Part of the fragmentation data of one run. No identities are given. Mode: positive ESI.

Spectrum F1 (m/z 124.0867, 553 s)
MZ | intensity
83.0602 | 2
124.0863 | 100

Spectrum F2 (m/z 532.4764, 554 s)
MZ | intensity
90.9778 | 7
105.0746 | 8
109.1034 | 10
137.1338 | 7
158.9671 | 28
184.8890 | 9
226.9516 | 83
243.9380 | 8
261.1731 | 6
279.2030 | 7
280.2437 | 6
282.2804 | 7
284.2658 | 8
284.7983 | 8
294.9388 | 10
315.2060 | 8
320.8250 | 7
327.8816 | 6
332.9425 | 11
336.9397 | 6
344.9848 | 9
347.7898 | 6
350.7963 | 6
352.7986 | 6
362.9145 | 8
365.9520 | 10
394.8397 | 6
401.0482 | 6
426.8016 | 7
444.7246 | 6
452.3199 | 9
465.2370 | 8
465.3176 | 8
489.8019 | 8
490.9955 | 9
532.4744 | 100

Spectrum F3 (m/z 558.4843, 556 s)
MZ | intensity
87.0444 | 8
90.9774 | 12
108.9842 | 7
132.9866 | 7
137.1309 | 8
158.9590 | 10
184.8871 | 7
185.0432 | 9
190.9683 | 10
200.9598 | 10
204.9903 | 7
211.1818 | 7
212.2137 | 11
216.9113 | 13
226.9062 | 7
226.9477 | 12
284.9028 | 8
325.0011 | 10
326.0209 | 7
344.7645 | 9
352.7953 | 21
373.0086 | 6
378.8096 | 8
388.8513 | 10
393.3033 | 8
420.7888 | 12
432.9912 | 9
490.4406 | 7
515.3199 | 10
516.3063 | 7
517.2596 | 9
538.5355 | 7
555.3892 | 9
555.5234 | 7
556.4963 | 15
558.4774 | 100

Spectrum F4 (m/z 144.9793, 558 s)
MZ | intensity
121.9655 | 100
131.9603 | 11
144.9806 | 20

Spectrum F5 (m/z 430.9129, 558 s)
MZ | intensity
80.9490 | 11
90.9779 | 55
137.0017 | 7
137.1016 | 8
151.1513 | 8
158.9613 | 12
160.0886 | 8
165.0913 | 9
182.8940 | 6
184.8814 | 8
190.8995 | 7
191.0854 | 11
200.9563 | 6
210.0894 | 7
216.1467 | 8
226.9480 | 100
242.8397 | 8
248.9826 | 9
249.2630 | 6
284.8992 | 8
289.2150 | 8
294.9436 | 28
305.0132 | 9
320.8582 | 10
330.0720 | 7
362.8538 | 6
362.9188 | 9
383.3758 | 6
388.2321 | 7
396.0150 | 7
428.2532 | 9
428.2978 | 12
428.3817 | 9
429.2802 | 23
429.3145 | 40
429.3928 | 7

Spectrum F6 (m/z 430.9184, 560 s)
MZ | intensity
90.9772 | 28
129.9890 | 7
158.9619 | 39
165.0903 | 12
169.0373 | 6
177.1141 | 6
179.0109 | 7
190.8959 | 6
191.0994 | 17
196.0067 | 6
203.1733 | 5
220.8605 | 4
226.9098 | 5
226.9501 | 100
227.1499 | 4
227.9540 | 13
243.0280 | 5
252.8739 | 4
262.2024 | 7
275.1881 | 5
284.8074 | 7
294.9338 | 7
301.2025 | 4
304.3470 | 7
318.2464 | 6
343.7635 | 6
347.3304 | 5
363.9815 | 6
365.0179 | 5
367.0770 | 6
401.3313 | 6
426.2581 | 8
428.3701 | 18
429.2762 | 7
429.3199 | 35
429.3727 | 29

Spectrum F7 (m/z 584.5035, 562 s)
MZ | intensity
79.0570 | 3
80.9490 | 11
82.9420 | 3
97.1056 | 5
135.1160 | 3
152.9964 | 4
184.8870 | 6
189.0501 | 4
190.8986 | 4
204.9834 | 5
226.9492 | 5
229.1290 | 4
248.8181 | 4
252.8691 | 5
264.2745 | 4
275.1710 | 4
280.2680 | 4
284.8180 | 5
297.2747 | 3
299.1324 | 4
300.8479 | 6
325.8031 | 3
345.2301 | 4
352.8040 | 8
362.9218 | 4
389.2657 | 3
389.3803 | 4
414.9313 | 3
434.1411 | 4
450.8860 | 3
476.7822 | 3
516.8013 | 4
565.3485 | 4
582.3547 | 3
582.8641 | 12
584.5087 | 100

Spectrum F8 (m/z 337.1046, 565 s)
MZ | intensity
80.9499 | 3
137.0540 | 4
193.0783 | 5
230.0117 | 4
262.1138 | 6
267.9738 | 4
268.9513 | 3
280.2281 | 3
335.2153 | 11
337.1025 | 100

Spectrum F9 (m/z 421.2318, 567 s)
MZ | intensity
80.9505 | 7
87.0508 | 4
90.9752 | 8
158.9650 | 10
161.1326 | 6
175.9510 | 5
213.1743 | 7
216.9224 | 12
217.0689 | 6
218.9212 | 14
221.0530 | 6
226.9481 | 17
252.9587 | 4
254.9934 | 5
268.1400 | 7
284.8166 | 7
301.1341 | 4
322.1454 | 7
351.1725 | 4
414.8755 | 4
419.2363 | 4
419.2770 | 6
419.3286 | 8
421.2286 | 100

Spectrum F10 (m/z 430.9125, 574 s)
MZ | intensity
90.9765 | 17
136.0498 | 8
152.1561 | 7
158.9615 | 46
159.9660 | 5
184.8941 | 4
191.1061 | 6
197.0450 | 7
205.1079 | 5
206.1776 | 5
224.1578 | 4
226.0661 | 4
226.9228 | 7
226.9483 | 100
227.9527 | 4
228.9333 | 4
229.9561 | 5
303.2320 | 8
307.2632 | 5
320.8541 | 9
359.0247 | 5
361.1804 | 5
365.1414 | 4
368.0333 | 7
411.2946 | 6
428.2504 | 4
429.3040 | 4
429.3736 | 13

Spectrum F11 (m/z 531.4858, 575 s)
MZ | intensity
80.9524 | 2
90.9779 | 10
140.0577 | 2
158.9623 | 11
190.8995 | 2
226.9128 | 4
226.9473 | 43
233.0452 | 2
260.9059 | 2
270.8606 | 2
283.2754 | 3
285.0976 | 2
294.9360 | 2
304.9837 | 2
324.9801 | 3
327.1894 | 2
328.8799 | 2
346.9690 | 2
362.9188 | 3
368.9571 | 2
420.1870 | 2
439.0073 | 2
461.0211 | 2
462.1634 | 2
462.8687 | 2
484.7758 | 3
487.8248 | 2
492.9982 | 2
512.1469 | 2
529.3574 | 3
531.4849 | 100

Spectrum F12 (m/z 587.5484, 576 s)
MZ | intensity
90.9749 | 4
158.9605 | 5
184.8863 | 5
190.0202 | 4
216.9241 | 22
226.9507 | 24
227.9559 | 5
250.8494 | 5
252.8713 | 4
275.0603 | 5
280.0858 | 5
294.9340 | 4
301.1326 | 4
310.3022 | 4
315.0147 | 4
315.1150 | 5
326.8022 | 4
346.9723 | 5
350.0333 | 5
350.7924 | 5
352.8877 | 6
384.7799 | 5
402.8671 | 5
414.9373 | 5
421.0392 | 4
454.9940 | 5
482.9985 | 5
515.5321 | 9
516.0877 | 5
541.3190 | 6
543.7018 | 4
584.2977 | 5
584.3425 | 7
585.2653 | 5
585.5007 | 6
587.5455 | 100

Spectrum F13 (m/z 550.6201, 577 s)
MZ | intensity
80.9501 | 20
90.9773 | 17
104.0100 | 25
161.0157 | 22
168.9930 | 18
175.9498 | 18
183.1162 | 23
200.9515 | 20
208.9955 | 17
216.9194 | 75
226.9374 | 32
238.9489 | 16
244.9135 | 21
272.9902 | 20
298.2742 | 16
298.3471 | 100
301.7678 | 16
311.9248 | 18
323.0853 | 17
323.2123 | 35
348.9241 | 18
383.2374 | 18
386.9305 | 18
394.8685 | 18
405.1873 | 30
406.0363 | 20
481.1692 | 18
483.0215 | 22
484.9364 | 17
490.7046 | 17
531.4579 | 17
547.3983 | 18
547.4863 | 18
548.3055 | 22
548.3674 | 19
548.9693 | 18

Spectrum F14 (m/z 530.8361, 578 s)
MZ | intensity
90.9767 | 10
158.9616 | 26
196.9961 | 4
226.9490 | 100
294.9289 | 4
328.9381 | 4
398.8780 | 4
486.9720 | 8
528.9756 | 4
529.3286 | 4

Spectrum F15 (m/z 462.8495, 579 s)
MZ | intensity
87.0562 | 5
90.9787 | 53
135.0006 | 5
158.9374 | 5
158.9620 | 50
184.8882 | 14
190.9675 | 4
194.9458 | 4
221.1761 | 6
226.9503 | 100
228.9511 | 4
282.8343 | 6
322.9750 | 8
323.2041 | 5
326.9428 | 7
328.0270 | 4
331.2454 | 8
335.1484 | 7
352.7994 | 6
432.3656 | 6

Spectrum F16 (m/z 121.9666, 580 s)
MZ | intensity
120.9853 | 4
121.0805 | 4
121.9649 | 100
122.0952 | 5

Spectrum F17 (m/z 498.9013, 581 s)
MZ | intensity
90.9762 | 36
113.9082 | 6
158.9635 | 64
209.9746 | 8
214.9503 | 10
225.0124 | 6
226.7860 | 10
226.9503 | 100
250.9580 | 7
259.0262 | 8
266.9627 | 9
268.9429 | 6
278.0815 | 6
294.9384 | 7
294.9950 | 17
296.9584 | 10
299.1262 | 9
307.0164 | 7
327.8791 | 8
329.2026 | 7
362.9224 | 19
414.9598 | 8
416.8875 | 8
417.1393 | 7
433.1748 | 10
435.3008 | 6
452.9522 | 7
456.9824 | 6
457.2832 | 6
478.8527 | 6
481.3405 | 6
496.3379 | 8
496.5751 | 10
497.2457 | 9

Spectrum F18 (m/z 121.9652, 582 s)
MZ | intensity
120.9644 | 5
121.9667 | 100
122.0961 | 19

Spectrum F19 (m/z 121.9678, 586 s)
MZ | intensity
120.9632 | 6
121.9378 | 7
121.9658 | 100
122.0949 | 12

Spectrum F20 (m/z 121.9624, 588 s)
MZ | intensity
121.9657 | 100
122.0724 | 5
122.0959 | 21

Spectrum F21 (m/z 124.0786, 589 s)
MZ | intensity
83.0656 | 96
113.0712 | 100

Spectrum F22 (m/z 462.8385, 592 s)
MZ | intensity
90.9767 | 34
158.9615 | 66
189.0106 | 4
191.0188 | 4
226.9490 | 100
227.9548 | 9
258.9263 | 6
270.9790 | 8
326.8803 | 5
326.9498 | 7

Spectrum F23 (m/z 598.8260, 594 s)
MZ | intensity
88.0496 | 5
90.9793 | 21
95.0847 | 6
120.9880 | 8
135.1151 | 7
158.9632 | 31
159.9752 | 8
160.9578 | 5
186.1219 | 7
200.9510 | 10
219.1742 | 5
226.9476 | 100
256.9998 | 6
263.9568 | 8
270.9786 | 5
272.9772 | 5
294.9392 | 20
306.0060 | 6
321.1733 | 5
326.8877 | 6
336.9352 | 8
362.9222 | 22
365.9106 | 7
383.0502 | 5
416.9235 | 5
416.9606 | 12
426.8737 | 5
430.9129 | 6
431.0619 | 5
461.8666 | 6
462.9586 | 5
465.0173 | 6
466.9845 | 5
527.4039 | 5
532.9398 | 5
596.9236 | 8

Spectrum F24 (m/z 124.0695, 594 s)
MZ | intensity
84.0460 | 100
90.9583 | 96

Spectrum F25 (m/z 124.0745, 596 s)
MZ | intensity
83.0676 | 100
84.0637 | 32
107.0584 | 23

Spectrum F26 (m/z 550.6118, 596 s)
MZ | intensity
90.9793 | 37
114.8930 | 30
185.8832 | 27
208.9645 | 28
216.9215 | 25
218.9146 | 37
223.0866 | 22
226.9472 | 74
243.9327 | 31
265.1400 | 28
277.1771 | 21
296.3273 | 22
298.3476 | 100
333.9521 | 26
343.2280 | 37
352.7731 | 25
352.9663 | 21
371.2376 | 41
380.9805 | 26
382.9763 | 26
418.9462 | 37
418.9891 | 35
461.2924 | 44
476.1449 | 27
480.9740 | 27
481.0159 | 20
485.2800 | 23
503.2708 | 22
508.9832 | 22
545.9000 | 23
547.2985 | 30
547.3521 | 33
547.4948 | 21
547.5300 | 20
547.8241 | 23
548.3301 | 25

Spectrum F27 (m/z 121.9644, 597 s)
MZ | intensity
121.0734 | 10
121.9658 | 100
122.0701 | 7
122.0983 | 7

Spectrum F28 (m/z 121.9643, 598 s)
MZ | intensity
82.0680 | 5
82.9383 | 5
121.9656 | 100

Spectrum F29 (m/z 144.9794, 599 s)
MZ | intensity
121.9657 | 100
123.9643 | 4
131.9604 | 15
144.9817 | 17

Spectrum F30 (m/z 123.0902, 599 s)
MZ | intensity
115.9614 | 10
120.9630 | 11
123.0929 | 100

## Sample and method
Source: Homo sapiens
Acquired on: impact
Preparation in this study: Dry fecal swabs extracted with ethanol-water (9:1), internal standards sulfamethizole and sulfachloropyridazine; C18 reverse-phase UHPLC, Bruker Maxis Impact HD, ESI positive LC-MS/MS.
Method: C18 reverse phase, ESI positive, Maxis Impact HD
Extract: ethanol-water (9:1)
Clinical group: healthy
Material: feces
Time: day 2
Dataset: Malawi Legume Study
Tags: Stool, metabolomics
